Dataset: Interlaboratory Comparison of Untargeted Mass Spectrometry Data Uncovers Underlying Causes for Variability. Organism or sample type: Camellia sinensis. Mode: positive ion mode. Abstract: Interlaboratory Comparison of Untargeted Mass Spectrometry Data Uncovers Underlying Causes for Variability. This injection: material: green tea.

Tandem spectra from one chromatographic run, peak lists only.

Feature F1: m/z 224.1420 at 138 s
79.0554 6
85.0655 5
93.0705 31
94.0729 3
97.9691 14
101.9500 9
119.0476 6
121.0655 27
131.0861 4
141.9325 4
141.9594 8
149.0961 3
165.0549 100
166.0581 10
167.1060 4
191.0956 3
191.1119 4
209.1197 7

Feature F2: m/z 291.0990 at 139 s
123.0443 47
136.0472 6
139.0404 100
140.0409 11
147.0408 17
148.0460 4
163.0390 7
165.0574 6
207.0613 18
208.9757 5
214.9419 6
231.0698 5
249.0724 5
249.8736 6
259.0649 6
273.0417 7
275.0229 4
277.0713 8

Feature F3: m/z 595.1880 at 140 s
285.0388 96
287.0511 35
303.0500 91
341.9818 39
355.0858 29
367.9603 33
379.0777 35
385.9760 30
386.9756 45
433.1091 34
439.1025 42
457.1133 100
475.1290 29
512.0046 36
513.0080 47
523.1233 36
541.1359 34
559.1430 43

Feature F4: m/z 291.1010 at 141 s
123.0443 49
124.0496 3
139.0396 100
140.0427 6
147.0443 17
151.0425 2
161.0603 3
163.0400 3
165.0556 21
166.0588 3
169.0476 3
179.0728 3
207.0648 12
208.0685 2
231.0661 5
249.0753 4
259.0568 2
277.0693 4

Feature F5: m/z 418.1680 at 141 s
139.0416 3
205.0502 16
206.0538 2
250.1077 100
251.1117 14
262.1067 12
274.1081 4
327.0840 8
355.0818 4
400.1381 17
401.1375 4

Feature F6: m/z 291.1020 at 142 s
123.0448 45
124.0484 4
139.0399 100
139.0742 5
140.0432 8
147.0448 17
151.0400 3
161.0607 2
163.0392 2
165.0553 22
166.0585 2
169.0503 3
179.0709 2
207.0657 15
208.0690 2
249.0759 3
273.0758 3

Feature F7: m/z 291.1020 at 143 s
123.0447 46
124.0481 4
139.0400 100
139.0733 3
140.0432 9
147.0448 17
151.0398 3
161.0605 2
163.0396 3
165.0553 22
166.0588 2
169.0500 3
179.0710 2
181.0498 2
207.0655 17
249.0762 3
273.0761 3

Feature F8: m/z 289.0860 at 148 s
111.0076 3
123.0446 25
124.0497 3
137.0557 2
139.0393 100
140.0429 5
147.0448 7
151.0405 8
163.0390 12
165.0198 2
165.0548 11
179.0723 3
205.0482 6
206.9738 6
207.0637 6
208.9748 3

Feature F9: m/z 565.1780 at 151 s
379.0815 38
397.0925 32
409.0923 71
410.0973 19
427.1029 100
428.1070 25
445.1118 37
457.1110 34
469.1130 32
481.1144 45
493.1145 27
499.1248 50
511.1248 86
512.1282 26
529.1353 76
530.1384 24
547.1467 63
548.1492 22

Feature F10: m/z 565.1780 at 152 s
325.0708 10
379.0829 24
391.0803 16
409.0919 67
410.0964 15
427.1024 100
428.1053 25
445.1094 13
457.1115 14
475.1168 14
481.1132 31
493.1140 15
499.1237 31
511.1235 70
512.1262 21
529.1343 50
530.1370 16
547.1447 33

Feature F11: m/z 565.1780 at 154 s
379.0816 42
391.0820 19
397.0928 20
409.0923 90
410.0959 18
427.1027 100
428.1066 27
445.1111 30
457.1101 29
469.1100 23
481.1129 48
493.1125 34
499.1230 47
511.1234 76
512.1282 27
529.1331 67
530.1367 21
547.1450 49

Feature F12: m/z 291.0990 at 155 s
67.0561 4
109.0267 5
123.0449 23
139.0400 100
143.0967 5
147.0448 15
151.0770 4
160.0535 4
163.0390 4
165.0546 22
206.9880 6
207.0651 15
212.9363 5
217.0489 5
249.0752 10
251.0381 5
273.0399 5
273.0794 5

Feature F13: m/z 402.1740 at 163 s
123.0459 3
177.0531 3
205.0481 18
206.0526 2
217.0484 3
229.0515 3
250.1080 100
251.1108 18
262.1077 13
274.1067 6
311.0899 9
339.0857 5
384.1425 17
385.1432 5

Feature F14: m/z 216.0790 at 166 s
85.0298 17
125.0954 13
128.0148 25
128.0660 10
131.0858 34
132.0475 13
134.9574 76
136.9320 82
138.9987 18
141.0676 9
157.0667 16
159.0852 14
173.1034 9
174.0699 18
178.9532 10
189.0929 100
190.0969 13
201.0921 26

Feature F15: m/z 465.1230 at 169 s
85.0297 2
123.0427 2
139.0407 2
153.0175 9
163.0410 6
164.0415 2
179.0357 4
189.0901 3
207.1026 4
303.0495 100
304.0515 16
305.0590 11
305.0787 3
340.9993 4

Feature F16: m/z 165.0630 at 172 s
83.9290 10
84.9401 6
84.9603 34
85.9457 6
91.0567 6
94.9646 14
96.9594 8
108.9619 13
113.9641 8
123.0432 8
124.9568 100
125.9570 11
126.9569 16
127.9692 7
142.9661 6
147.0431 13
151.0407 6
152.0471 8

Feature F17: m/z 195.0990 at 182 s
71.9521 6
72.9376 16
93.0701 4
99.0811 3
107.0858 22
110.0722 10
113.9642 45
114.9466 5
121.1015 6
133.1018 20
135.0447 13
135.1169 22
138.0665 100
139.0692 7
161.0958 17
177.1655 8
179.1066 66
180.1103 9

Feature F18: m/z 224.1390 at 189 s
60.0806 6
79.0536 7
93.0705 34
94.0725 5
97.9689 15
101.9512 9
119.0529 4
121.0650 24
137.9644 4
141.9373 4
141.9604 4
152.9992 4
158.9997 5
165.0556 100
166.0591 13
167.0656 4
183.0104 4
210.0724 4

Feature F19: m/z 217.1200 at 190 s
83.0495 8
85.0655 2
87.0452 2
89.0600 3
101.0602 9
111.0447 50
112.0486 3
113.0598 2
127.0760 6
129.0550 4
155.0710 100
156.0745 8
173.0815 66
174.0846 6
199.0969 8

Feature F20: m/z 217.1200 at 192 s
83.0502 5
101.0609 3
111.0450 29
118.9195 3
127.0767 3
134.9574 7
136.9322 13
155.0710 54
156.0733 5
159.0779 4
173.0816 40
174.0645 3
174.0844 3
175.0743 4
177.0912 100
178.9482 2
189.0925 10
199.0961 4

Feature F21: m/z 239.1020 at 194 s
105.0736 29
112.9587 93
114.9580 31
126.9861 18
128.9503 38
133.0987 28
136.9352 21
158.9564 25
160.9962 25
161.1351 24
163.0741 100
177.0528 20
177.0885 62
179.0739 21
197.9029 46
198.9950 30
201.0089 20
213.0558 42

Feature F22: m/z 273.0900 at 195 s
123.0447 100
124.0504 9
139.0365 11
147.0460 32
148.0450 5
150.9534 4
152.9056 8
153.0195 37
163.0817 5
165.9388 7
175.9201 7
189.0518 9
189.0624 6
192.9604 6
193.9317 22
195.9359 13
255.0679 5
271.0653 7

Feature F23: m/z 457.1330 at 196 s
123.0450 100
124.0485 10
139.0396 92
140.0436 6
147.0463 2
151.0400 17
153.0213 3
167.0347 44
168.0373 4
273.0767 17
274.0846 6
291.0855 3
417.1046 2

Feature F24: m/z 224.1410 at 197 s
58.0649 4
79.0556 9
93.0696 30
94.0722 3
97.9691 20
101.9501 13
121.0648 30
125.0936 2
137.9625 4
141.9373 3
141.9594 13
142.9742 3
158.9973 3
165.0555 100
166.0582 10
166.1542 3
166.1643 3
182.9572 3

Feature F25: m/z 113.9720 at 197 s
58.0634 8
59.0718 27
63.0221 7
66.0449 6
70.0665 7
71.9411 7
72.0437 80
72.9343 34
77.0404 100
83.0280 16
89.0404 9
91.0509 11
96.0781 21
113.9683 13

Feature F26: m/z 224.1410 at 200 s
60.0796 3
79.0549 5
93.0708 34
97.9692 14
101.9499 13
113.9649 2
119.0500 4
121.0649 24
122.0681 2
137.9638 5
141.9579 9
165.0549 100
166.0572 9
167.0547 2
167.0710 10
177.0539 3
182.9668 2

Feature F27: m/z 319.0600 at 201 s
58.9300 21
137.0569 22
139.0402 16
150.0412 20
169.0540 15
171.0102 16
192.0448 17
193.0170 18
216.9857 20
217.0532 33
223.9552 16
262.0294 18
277.1426 16
279.0262 24
280.9926 16
281.0361 16
281.0658 46
319.0645 100

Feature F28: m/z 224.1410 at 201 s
58.0655 4
60.0819 2
79.0534 8
93.0711 30
97.9690 18
98.9706 4
101.9500 13
119.0486 5
121.0647 30
137.9648 6
141.9588 11
142.9777 2
165.0548 100
166.0584 13
167.0724 13
177.0538 3
182.9594 3
183.1370 2

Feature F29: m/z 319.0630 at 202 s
123.0452 15
147.0456 14
153.0189 12
165.0186 22
165.0592 17
167.0357 100
168.0404 10
174.0694 14
197.0378 12
203.0011 14
217.0534 13
219.0585 8
245.0439 9
258.0730 9
262.9981 11
281.0565 9
290.0477 9
302.2114 23

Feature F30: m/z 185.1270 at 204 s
84.9594 46
88.0212 80
96.9635 30
97.9678 34
98.9650 37
100.9593 42
100.9693 36
101.9480 31
107.0820 29
117.0363 30
120.0370 38
125.0989 55
142.9848 33
145.9303 33
148.0377 41
156.0952 29
159.0806 33
185.1233 100

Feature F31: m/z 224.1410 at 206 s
60.0812 3
77.0413 3
79.0543 8
91.0565 3
93.0701 34
94.0724 5
97.9687 10
99.9707 3
101.9498 10
113.9641 3
121.0652 27
122.0702 4
141.9341 3
141.9589 8
165.0546 100
166.0601 12
167.0707 3
182.9662 4

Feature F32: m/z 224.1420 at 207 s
58.0658 5
79.0546 7
91.0512 2
93.0698 30
94.0730 3
97.9690 15
98.9706 2
101.9501 17
119.0484 5
121.0654 25
137.9674 5
138.9686 4
141.9310 3
141.9591 8
165.0551 100
166.0597 6

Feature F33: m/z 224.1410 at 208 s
58.0652 5
79.0540 9
91.0542 3
93.0703 30
97.9682 11
101.9484 13
119.0512 4
121.0654 27
122.0722 3
137.9629 3
138.9671 3
141.9344 3
141.9581 5
142.9783 3
163.0792 2
165.0558 100
166.0594 10
182.9624 4

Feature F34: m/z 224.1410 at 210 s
60.0807 2
79.0545 6
91.0540 3
93.0699 25
97.9686 13
101.9492 11
114.9888 2
119.0483 4
121.0654 27
138.9777 2
141.9587 8
165.0553 100
166.0583 11
167.0774 2
177.9671 2
182.9631 3

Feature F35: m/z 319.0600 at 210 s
60.0169 71
107.0522 61
113.0282 87
147.0456 61
163.0397 100
167.0273 56
171.2091 68
199.0427 58
218.9984 58
233.0148 92
236.1696 61
263.0189 68
279.0853 68
290.0433 58
291.0873 73
303.1516 67
304.1895 72
305.1929 76

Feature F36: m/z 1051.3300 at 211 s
85.0284 4
127.0387 3
129.0544 4
145.0498 8
147.0446 40
147.0681 4
163.0608 3
279.0862 7
279.1046 5
291.0864 7
303.0505 45
304.0533 8
309.0974 100
310.1005 16
311.1040 3
441.1385 18
442.1444 4
455.1557 6

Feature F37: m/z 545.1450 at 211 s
85.0277 8
147.0445 100
148.0470 22
319.0802 29
325.9872 11
328.0748 10
329.0526 10
347.0635 28
355.0794 7
385.1171 12
394.1013 13
401.0617 7
464.0209 13
475.1098 7
482.0300 11
491.1078 45
492.1059 8
505.0493 8

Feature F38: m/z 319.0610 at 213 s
123.0422 50
139.0433 95
151.0374 69
181.0996 52
208.9734 60
209.0187 84
216.1022 82
226.0856 64
241.0512 77
241.0761 75
245.0368 60
266.0804 82
266.0965 71
273.2167 57
275.0897 60
279.0560 69
289.0606 100
289.1043 51

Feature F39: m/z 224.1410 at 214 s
58.0650 4
79.0549 13
91.0561 2
93.0702 27
94.0743 3
97.9693 12
99.9685 4
101.9514 11
119.0507 4
121.0657 32
122.0726 2
137.9663 4
141.9371 4
141.9586 11
165.0549 100
166.0615 6
167.0688 2
182.9599 4

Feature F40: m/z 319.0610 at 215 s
63.0467 13
123.0447 22
137.0569 18
139.0279 15
153.0185 19
165.0553 11
167.0343 100
176.0541 17
191.0818 11
197.0323 17
220.8776 11
224.0070 12
241.0897 18
245.0479 17
261.0443 17
261.1639 12
266.0907 15
303.1518 12

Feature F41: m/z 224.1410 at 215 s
58.0653 5
79.0560 9
91.0548 3
93.0701 28
94.0740 2
97.9693 12
99.9695 3
101.9513 16
119.0511 5
120.0519 2
121.0647 27
129.0514 4
137.9630 4
141.9596 10
142.9736 2
144.1395 3
165.0553 100
166.0585 17

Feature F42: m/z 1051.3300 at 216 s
85.0293 7
127.0390 5
145.0506 11
147.0451 84
147.0667 4
148.0468 7
163.0595 4
261.0780 4
279.0862 13
279.1109 5
291.0858 9
293.1014 7
303.0501 79
304.0530 13
309.0975 100
310.1001 18
441.1391 11
455.1539 7

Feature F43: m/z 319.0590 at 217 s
68.9709 56
78.9088 31
139.0394 28
147.0429 100
151.0379 46
153.0164 24
157.1033 25
160.0735 36
163.0394 34
165.0521 32
167.0309 45
168.1332 26
177.0532 29
259.0613 34
259.0926 26
290.0904 35
291.0937 36
300.0974 24

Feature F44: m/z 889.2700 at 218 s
85.0282 5
129.0550 8
147.0448 64
147.0692 3
148.0482 5
165.0545 4
225.0760 3
261.0752 4
279.0852 13
291.0874 10
293.0982 5
303.0496 56
304.0526 10
309.0971 100
310.1007 17
441.1397 11
455.1550 5
587.1968 4

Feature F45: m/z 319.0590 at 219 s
147.0452 56
151.0748 49
153.0167 56
159.1137 35
167.0364 89
178.9994 53
196.8508 33
238.8983 34
253.0552 41
259.0428 41
259.0827 100
300.2191 33
301.0283 40
302.2183 63
303.0293 34
303.2071 37
305.1585 81
305.1740 40

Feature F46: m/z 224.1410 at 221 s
58.0661 4
60.0805 2
79.0513 4
93.0706 28
97.9688 16
99.9718 3
101.9518 15
119.0517 4
121.0655 27
137.9645 4
141.9353 2
141.9590 8
142.9825 3
165.0556 100
166.0595 13
167.0570 3
181.0887 4
182.9597 3

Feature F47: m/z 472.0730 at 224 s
139.0405 4
304.0099 100
305.0130 18
306.0068 10
316.0092 27
317.0130 5
318.0074 3
454.0419 4

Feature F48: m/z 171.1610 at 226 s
71.9293 4
72.0447 52
72.9368 3
83.0859 15
89.0714 100
89.9401 18
90.0740 5
96.9627 11
97.9621 3
112.9567 21
128.9510 5
130.9664 23

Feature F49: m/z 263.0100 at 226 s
78.0082 2
91.0523 4
101.9520 5
125.0976 4
127.0046 9
151.0752 2
158.9779 100
159.0865 2
159.9766 3
160.9725 5
160.9874 5
164.0493 3
179.9695 4
181.0567 4
183.0269 3
199.0509 14
200.0488 2
223.1153 4

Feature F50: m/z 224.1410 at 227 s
58.0650 6
60.0808 2
79.0540 7
93.0706 26
94.0742 3
97.9693 18
101.9504 17
113.9644 3
119.0495 4
120.0542 2
121.0652 30
137.9666 4
141.9383 3
141.9596 10
165.0552 100
166.0582 11
169.0703 2
182.9618 6

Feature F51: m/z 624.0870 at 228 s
287.0556 7
292.0103 3
304.0105 100
305.0129 19
306.0066 9
316.0106 23
317.0122 4
318.0076 2
436.0334 6
454.0419 31
455.0473 8
456.0380 4
472.0549 3

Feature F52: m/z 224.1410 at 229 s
58.0642 3
79.0548 8
93.0697 30
97.9687 10
101.9502 14
119.0492 3
121.0659 27
122.0685 3
137.9648 2
141.9590 6
165.0553 100
166.0569 7
167.0643 3
182.9640 3

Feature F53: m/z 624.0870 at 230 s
139.0403 2
245.1345 2
287.0520 6
304.0089 100
305.0121 23
306.0032 7
307.0105 2
316.0104 30
317.0170 2
318.0095 4
418.0235 2
436.0294 6
454.0419 33
455.0388 9
456.0364 5
472.0566 4

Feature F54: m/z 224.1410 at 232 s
77.0406 3
79.0536 8
91.0527 3
93.0705 29
97.9690 18
101.9503 18
121.0654 26
122.0713 4
138.9717 3
141.9353 4
141.9605 6
142.9783 4
165.0552 100
166.0582 10
182.9606 3

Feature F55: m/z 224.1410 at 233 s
60.0818 4
79.0542 7
93.0704 31
94.0726 3
97.9696 10
101.9512 14
119.0511 6
121.0658 28
122.0672 5
137.9657 3
138.9701 4
141.9588 8
142.9759 3
163.0724 12
165.0555 100
166.0581 9
182.9621 4
207.0312 3

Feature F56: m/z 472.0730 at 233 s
139.0407 20
167.0359 6
167.9943 85
169.9885 6
259.0600 5
287.0555 11
293.0843 5
304.0111 43
305.0094 4
309.1285 4
319.0846 5
334.0208 100
335.0261 17
335.0966 16
336.0160 7
337.1488 5
454.0409 10
455.0416 5

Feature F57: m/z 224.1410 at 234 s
58.0658 4
79.0554 7
91.0551 3
93.0697 30
97.9702 10
99.9725 3
101.9511 18
119.0493 4
121.0652 31
137.9678 4
138.9721 4
141.9353 2
141.9588 6
142.9722 2
165.0549 100
166.0569 10
167.0690 3
182.9644 8

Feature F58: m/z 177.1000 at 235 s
56.9644 16
79.0531 13
93.9735 21
95.9745 15
96.9344 11
96.9599 11
97.9928 22
98.9616 100
118.0861 15
119.0498 14
137.9648 26
139.9622 10
139.9871 10
145.0303 20
147.0449 10
149.0271 16
161.1325 11
164.0415 11

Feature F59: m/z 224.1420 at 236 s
58.0657 5
60.0807 3
79.0541 7
91.0537 2
93.0705 30
97.9693 9
101.9500 17
121.0659 36
137.9627 4
138.9708 2
141.9607 4
165.0545 100
166.0581 10
166.0688 3
182.9629 3

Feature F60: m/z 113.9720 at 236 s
51.0205 17
58.0707 19
59.0741 40
72.9362 100
77.0382 93
85.0248 18
90.9969 23
107.9441 20

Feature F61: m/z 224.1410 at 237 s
58.0663 2
60.0802 2
79.0558 5
91.0515 2
93.0709 31
94.0733 3
97.9687 10
101.9509 16
119.0490 3
121.0655 33
137.9652 3
138.9661 3
141.9381 2
141.9577 5
165.0555 100
166.0582 11
182.9618 4

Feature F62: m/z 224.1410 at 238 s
58.0653 4
60.0816 3
79.0544 7
91.0552 2
93.0711 27
94.0749 2
97.9691 7
101.9498 13
119.0483 3
121.0658 24
122.0681 4
129.0534 2
141.9359 3
141.9590 4
165.0557 100
166.0601 7
182.9637 4

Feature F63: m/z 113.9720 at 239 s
52.0731 18
58.0651 59
59.0722 100
62.0248 49
65.0405 22
72.9379 68
73.0483 30
77.0393 76
81.0598 12
82.0182 16
89.0401 41
91.0542 22
94.0087 35
95.0229 18
98.9922 22

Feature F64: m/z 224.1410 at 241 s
58.0647 4
60.0798 3
79.0551 10
81.0709 2
91.0567 3
93.0699 34
97.9692 13
101.9495 18
119.0505 4
121.0663 32
141.9372 3
141.9601 3
142.9751 2
165.0549 100
166.0583 10
182.9610 2
182.9729 4

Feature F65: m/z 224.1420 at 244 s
58.0660 4
79.0508 3
79.0571 5
91.0529 2
93.0708 28
94.0751 4
97.9694 10
101.9509 16
113.9629 2
119.0510 4
121.0659 30
122.0686 3
137.9617 4
141.9590 7
165.0552 100
166.0600 8
182.9633 4

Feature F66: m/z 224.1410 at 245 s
58.0635 4
60.0799 4
79.0547 9
91.0527 4
93.0700 38
97.9686 17
101.9494 17
113.9653 2
119.0499 6
121.0648 36
122.0713 3
137.9650 5
138.9691 3
141.9576 8
165.0549 100
166.0584 8
166.0691 2
182.9613 4

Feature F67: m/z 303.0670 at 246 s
137.0235 100
139.0380 43
149.0879 9
166.9909 15
167.0344 7
167.9906 15
207.9892 39
209.9872 7
219.9873 11
229.0503 9
234.0034 13
243.0371 12
261.9991 88
271.0284 29
272.0314 13
276.0142 25
277.0167 9
285.0461 10

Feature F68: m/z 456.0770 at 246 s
123.0451 3
304.0101 100
305.0132 19
306.0071 11
316.0102 31
317.0137 6
318.0092 3
438.0471 3

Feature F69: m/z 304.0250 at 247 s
91.0544 26
136.0198 8
137.0251 100
139.0394 60
153.0174 7
165.0166 7
166.9815 10
166.9933 10
175.0069 12
191.1054 8
207.9871 26
208.9956 7
225.0832 20
261.9998 79
263.0034 22
271.0224 13
271.0361 12
276.0110 21

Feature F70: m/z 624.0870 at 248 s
136.0218 14
139.0389 6
153.0181 11
167.9932 17
287.0539 21
288.0647 3
304.0105 12
319.0273 8
334.0206 67
335.0207 13
336.0169 6
454.0420 100
455.0437 25
456.0402 10
472.0505 14
486.0307 68
487.0331 17
488.0302 10

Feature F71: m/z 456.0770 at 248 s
123.0433 6
139.0408 26
153.0170 2
271.0678 2
289.0664 2
304.0113 100
305.0118 18
306.0066 9
316.0110 32
317.0175 5
318.0051 3
429.1128 2
438.0461 5

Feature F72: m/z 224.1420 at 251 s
58.0647 6
60.0801 4
79.0558 8
93.0705 29
94.0735 4
97.9688 9
101.9516 12
113.9639 4
119.0508 5
121.0658 29
122.0677 3
138.9680 3
141.9366 5
141.9605 6
142.9785 4
165.0550 100
166.0574 12
182.9616 2

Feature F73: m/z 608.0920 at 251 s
85.0272 15
175.0768 5
184.0700 7
289.1057 4
303.0494 32
304.0093 100
304.0599 6
305.0133 14
306.0128 8
316.0103 10
422.1674 8
431.6678 7
439.0552 10
470.0438 5
488.1797 6
503.1789 6
503.7017 9
593.2554 5

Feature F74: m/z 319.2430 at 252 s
109.1023 9
121.1014 11
135.1174 6
139.1125 5
149.1341 6
165.1280 14
173.1330 8
177.1257 5
191.1436 11
193.1223 6
227.1796 5
255.2113 48
256.2146 13
273.2219 100
274.2255 20
283.2069 21
301.2162 59
302.2189 15
